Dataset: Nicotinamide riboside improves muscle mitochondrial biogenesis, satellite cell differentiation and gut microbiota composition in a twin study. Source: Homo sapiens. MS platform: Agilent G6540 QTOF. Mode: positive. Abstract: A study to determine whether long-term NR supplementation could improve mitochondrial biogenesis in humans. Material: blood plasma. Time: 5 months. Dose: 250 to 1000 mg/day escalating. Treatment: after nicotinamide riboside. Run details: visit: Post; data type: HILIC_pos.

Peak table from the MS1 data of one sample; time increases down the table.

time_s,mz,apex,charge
15,349.293,4.1e2,-
15,147.983,5.3e2,-
15,396.331,5.0e2,-
15,142.122,4.8e2,-
15,156.112,4.6e2,-
15,235.132,4.0e2,-
16,155.117,6.6e2,-
16,354.339,5.9e2,-
16,185.127,5.3e2,-
17,226.122,4.7e2,-
17,313.330,4.6e2,-
17,228.229,3.9e2,-
17,159.158,9.3e2,-
17,138.102,5.4e2,-
17,227.211,4.0e2,-
17,498.406,4.0e2,-
17,128.106,3.9e2,-
18,209.163,6.8e2,-
18,150.111,4.9e2,-
18,126.110,4.6e2,-
18,472.372,4.1e2,-
18,133.104,5.1e2,-
18,356.078,4.5e2,-
19,280.238,5.6e2,-
20,309.298,6.7e2,-
20,272.235,6.1e2,-
20,334.308,5.9e2,-
20,453.345,5.4e2,-
20,396.356,5.2e2,-
20,279.159,5.9e2,-
20,640.519,4.5e2,-
20,121.087,4.5e2,-
20,125.070,4.2e2,-
21,266.222,9.9e2,-
21,242.221,8.3e2,-
21,210.159,6.0e2,-
21,141.103,5.0e2,-
21,224.178,4.5e2,-
21,392.344,4.2e2,-
21,227.175,1.9e3,-
21,408.332,4.9e2,-
21,356.317,4.0e2,-
21,74.096,3.9e2,-
21,347.313,3.9e2,-
22,168.124,7.9e2,-
22,422.346,6.9e2,-
22,164.142,5.9e2,-
22,428.387,5.1e2,-
22,142.121,4.7e2,-
23,199.126,1.0e3,-
23,213.142,7.8e2,-
23,256.262,6.0e2,-
23,145.076,4.3e2,-
23,364.308,4.2e2,-
23,166.121,3.9e2,-
23,237.232,7.8e2,-
23,139.050,5.8e2,-
23,127.086,5.3e2,-
24,171.149,5.9e2,-
26,872.769,2.1e3,-
26,501.395,2.0e3,-
26,870.752,1.3e3,-
26,874.784,1.4e3,-
27,409.371,1.6e3,-
27,242.215,1.3e3,-
28,312.157,2.1e3,-
28,667.336,2.0e3,-
28,301.216,1.6e3,-
28,607.460,1.4e3,-
28,434.275,1.0e3,-
28,330.264,2.2e3,-
28,293.212,1.9e3,-
28,600.319,1.6e3,-
28,378.323,1.4e3,-
28,391.343,1.3e3,-
29,805.459,2.1e3,-
29,628.499,1.7e3,-
29,617.350,1.1e3,-
29,455.274,2.1e3,-
29,644.495,2.0e3,-
29,639.329,1.6e3,-
29,239.163,1.4e3,-
29,410.204,1.0e3,-
29,546.454,9.5e2,-
29,291.196,7.9e2,-
30,593.331,2.3e3,-
30,882.435,1.7e3,-
30,810.410,1.6e3,-
30,378.212,1.4e3,-
30,647.235,1.4e3,-
30,279.161,1.1e3,-
30,181.133,1.1e3,-
31,638.334,1.8e3,-
31,940.472,1.8e3,-
31,243.134,1.2e3,-
31,364.199,9.5e2,-
31,351.330,8.9e2,-
31,243.207,8.8e2,-
31,589.302,8.3e2,-
31,426.236,7.1e2,-
